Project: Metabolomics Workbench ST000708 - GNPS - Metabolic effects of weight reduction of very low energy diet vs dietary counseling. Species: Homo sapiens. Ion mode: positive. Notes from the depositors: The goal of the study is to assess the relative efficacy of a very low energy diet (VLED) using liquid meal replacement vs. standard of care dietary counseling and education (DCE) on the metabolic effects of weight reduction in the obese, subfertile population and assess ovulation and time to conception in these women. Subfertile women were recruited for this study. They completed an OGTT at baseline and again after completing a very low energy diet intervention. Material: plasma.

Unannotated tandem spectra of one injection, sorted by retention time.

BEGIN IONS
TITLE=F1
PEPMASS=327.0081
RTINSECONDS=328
80.9718 3
80.9822 9
98.9851 100
114.0310 2
152.0621 18
168.0535 2
174.9922 52
215.0211 2
233.0322 5
250.9970 73
251.0403 3
274.2867 8
310.2367 17
327.0114 79
END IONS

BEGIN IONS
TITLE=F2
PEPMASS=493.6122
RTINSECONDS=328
60.0813 2
102.1281 100
103.1334 18
150.0263 2
157.0856 3
206.1377 8
308.1258 21
363.1654 9
364.1829 38
420.2312 12
430.3920 38
476.2976 29
END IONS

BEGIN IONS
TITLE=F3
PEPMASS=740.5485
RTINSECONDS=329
88.1120 97
100.1099 7
184.0711 30
266.3184 36
313.2698 59
350.3425 28
359.2552 14
521.4536 17
625.5283 19
730.5400 100
730.5701 80
731.5284 40
732.5537 20
END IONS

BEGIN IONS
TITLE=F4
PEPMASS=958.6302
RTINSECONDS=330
219.1718 5
752.5290 2
800.5015 12
941.6901 6
958.6304 100
END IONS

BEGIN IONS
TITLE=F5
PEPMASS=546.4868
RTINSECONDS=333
55.0588 1
83.0869 5
100.1118 56
469.3664 1
546.4835 100
END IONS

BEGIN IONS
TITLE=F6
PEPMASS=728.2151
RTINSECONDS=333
184.0719 100
185.0755 10
616.1682 6
616.1862 16
632.1839 7
668.1422 10
693.5674 3
END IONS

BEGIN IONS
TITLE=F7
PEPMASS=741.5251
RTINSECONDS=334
146.9809 2
184.0723 18
450.3006 4
502.3385 4
547.4796 6
558.4897 2
569.4536 13
600.4949 6
682.4611 4
682.4835 7
693.4438 7
723.5049 3
723.5315 2
730.5353 100
731.5335 8
731.5666 2
731.5815 2
741.5353 42
END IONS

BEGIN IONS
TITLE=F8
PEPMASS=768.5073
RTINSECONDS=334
162.9560 1
184.0733 6
203.1774 1
269.2227 1
310.2743 3
361.2730 15
408.2477 1
455.3420 1
477.3226 1
495.3300 1
583.5132 1
591.4922 1
650.1170 1
709.4182 10
733.5663 1
750.5313 1
751.5784 2
768.5117 100
END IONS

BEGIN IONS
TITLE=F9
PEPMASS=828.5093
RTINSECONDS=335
184.0738 1
282.0421 1
450.3013 1
502.3237 1
547.4674 2
551.5017 21
600.2949 2
600.5014 1
709.4175 1
730.5489 1
741.4236 1
752.5279 1
768.4810 6
810.5646 1
810.5942 1
811.5294 4
811.5638 2
828.4973 100
END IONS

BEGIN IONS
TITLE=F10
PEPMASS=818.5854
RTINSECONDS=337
184.0730 18
219.1756 2
336.2889 3
385.2744 17
457.2251 1
516.3005 4
520.3409 8
552.2734 1
633.5157 1
635.4583 1
731.5510 5
758.5710 100
759.3957 1
759.4341 1
759.4680 1
800.5649 3
800.6121 1
801.5341 2
END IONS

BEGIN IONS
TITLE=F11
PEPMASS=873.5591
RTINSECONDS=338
184.0789 2
287.2308 2
327.2909 9
343.2627 3
361.2697 1
457.1984 5
569.3082 3
613.5219 100
753.4968 2
778.5422 2
786.4681 3
813.4944 26
813.6036 2
814.4755 2
829.5572 2
843.4933 2
856.6373 2
873.5699 73
END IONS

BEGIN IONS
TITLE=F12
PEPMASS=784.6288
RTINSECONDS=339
184.0740 15
213.1110 20
313.2671 6
313.2784 6
341.3051 8
375.2493 8
392.2937 7
469.3527 100
475.3408 18
493.3515 99
575.5060 45
599.5067 12
625.5125 24
731.5811 82
749.5969 88
766.5490 28
767.5869 15
767.6018 7
END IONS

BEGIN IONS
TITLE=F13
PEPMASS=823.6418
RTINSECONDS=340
59.0641 3
130.0507 1
184.0711 1
493.3950 1
507.3534 3
579.5397 21
763.5630 1
763.5923 1
764.4986 2
770.5720 1
770.6093 2
778.5236 3
788.6006 4
806.5319 2
806.5631 3
806.6287 3
820.9537 1
823.6434 100
END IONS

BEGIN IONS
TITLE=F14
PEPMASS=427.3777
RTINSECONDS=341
57.0724 1
69.0683 3
71.0893 11
121.1034 2
139.1110 32
156.0673 5
185.1172 100
188.1625 2
203.1252 10
293.1745 9
297.2457 20
319.1969 74
397.7515 42
427.3731 99
END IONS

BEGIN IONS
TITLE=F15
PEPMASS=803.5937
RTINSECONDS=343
203.1426 2
204.1458 1
219.1742 100
220.1779 80
221.1804 20
413.2678 3
620.4761 1
730.4702 4
744.4719 1
786.5334 32
801.0029 2
END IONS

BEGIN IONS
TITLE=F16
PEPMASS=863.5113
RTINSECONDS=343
146.9826 1
219.1721 1
517.3087 1
525.2752 1
573.4952 1
595.4705 9
633.3198 1
719.4609 10
719.5027 1
744.4459 1
778.5388 66
779.5356 1
819.5599 2
828.6535 3
860.7703 1
863.5169 100
END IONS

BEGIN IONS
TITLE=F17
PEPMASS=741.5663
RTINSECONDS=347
184.0732 19
444.2084 8
503.2848 9
552.5074 72
574.4906 7
600.5066 11
666.4969 8
667.4865 15
682.4577 100
703.5441 8
703.5822 14
704.5693 7
720.4706 9
723.5957 7
724.5321 12
725.5537 12
726.5568 24
739.1998 7
END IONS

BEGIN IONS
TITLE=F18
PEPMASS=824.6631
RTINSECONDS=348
184.0720 15
227.1287 12
263.2338 6
489.3625 14
507.3733 21
509.3713 10
509.3945 37
601.5048 16
601.5242 20
625.5211 28
639.5302 16
725.5770 13
726.5396 7
771.6119 100
789.5842 12
789.6277 56
795.0154 5
806.5802 9
END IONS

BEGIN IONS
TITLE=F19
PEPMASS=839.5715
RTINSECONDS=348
184.0740 8
501.3138 4
579.5359 84
595.4808 2
652.5272 7
654.5413 27
654.5686 3
756.5421 19
756.5743 7
778.5226 3
779.4869 4
779.5154 3
781.5134 9
781.5616 48
781.6146 6
803.5646 4
822.5521 4
839.5717 100
END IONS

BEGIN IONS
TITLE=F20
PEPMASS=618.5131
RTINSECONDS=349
88.1108 29
559.1658 10
618.5090 100
END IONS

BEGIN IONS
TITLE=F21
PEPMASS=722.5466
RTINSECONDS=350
86.0993 1
184.0724 4
280.2595 1
359.2580 4
361.2554 2
502.4755 2
502.4985 8
520.5101 7
520.5375 1
561.4561 1
616.1778 1
682.4713 3
687.6265 1
693.0218 7
705.4710 3
705.5122 3
720.2789 1
722.5522 100
END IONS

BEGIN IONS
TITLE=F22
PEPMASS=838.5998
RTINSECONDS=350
651.5345 11
652.5378 17
653.5419 100
780.5538 4
END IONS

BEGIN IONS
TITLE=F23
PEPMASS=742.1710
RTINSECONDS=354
123.1179 5
184.0723 46
235.2070 14
269.2251 15
337.2814 8
352.3520 13
451.3395 7
547.4711 16
573.4918 22
601.5176 55
601.5444 14
627.5090 12
627.5248 17
638.1731 6
689.5534 100
END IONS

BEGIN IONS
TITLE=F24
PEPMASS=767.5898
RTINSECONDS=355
577.5225 11
578.5228 100
584.4730 2
708.4537 1
750.5362 9
END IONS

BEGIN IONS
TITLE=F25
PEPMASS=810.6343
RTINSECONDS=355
184.0732 42
208.0007 29
495.3647 17
578.4872 8
578.5427 13
591.4728 13
601.5112 16
605.4739 8
619.5123 14
625.5168 100
669.4912 10
723.4812 15
757.5922 21
757.6285 16
775.6116 69
793.5364 10
793.5800 13
793.6167 37
END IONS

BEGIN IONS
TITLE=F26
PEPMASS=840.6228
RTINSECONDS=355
184.0733 10
651.5353 2
653.5456 1
655.5588 4
782.5696 100
840.6140 39
END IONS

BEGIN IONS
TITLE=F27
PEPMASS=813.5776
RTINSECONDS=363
341.3040 7
342.3087 4
627.5347 33
628.5383 100
796.5515 4
END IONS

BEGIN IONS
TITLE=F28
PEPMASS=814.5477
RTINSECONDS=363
184.0713 11
325.2730 2
341.3027 5
342.3068 5
343.3107 2
353.3044 2
363.2826 1
603.5338 3
627.5342 17
628.5360 65
629.5444 100
673.5168 13
754.5370 2
756.5595 1
779.6213 1
797.5524 8
797.6391 1
811.9311 1
END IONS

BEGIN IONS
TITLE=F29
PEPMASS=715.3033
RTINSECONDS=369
184.0719 22
184.0867 9
394.2469 3
573.4843 8
574.4779 67
574.4984 100
600.5058 36
616.1708 12
616.1855 4
END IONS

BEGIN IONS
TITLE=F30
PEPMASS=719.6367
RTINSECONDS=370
124.9999 3
184.0726 100
185.0754 35
186.0770 14
701.5862 5
717.2929 2
END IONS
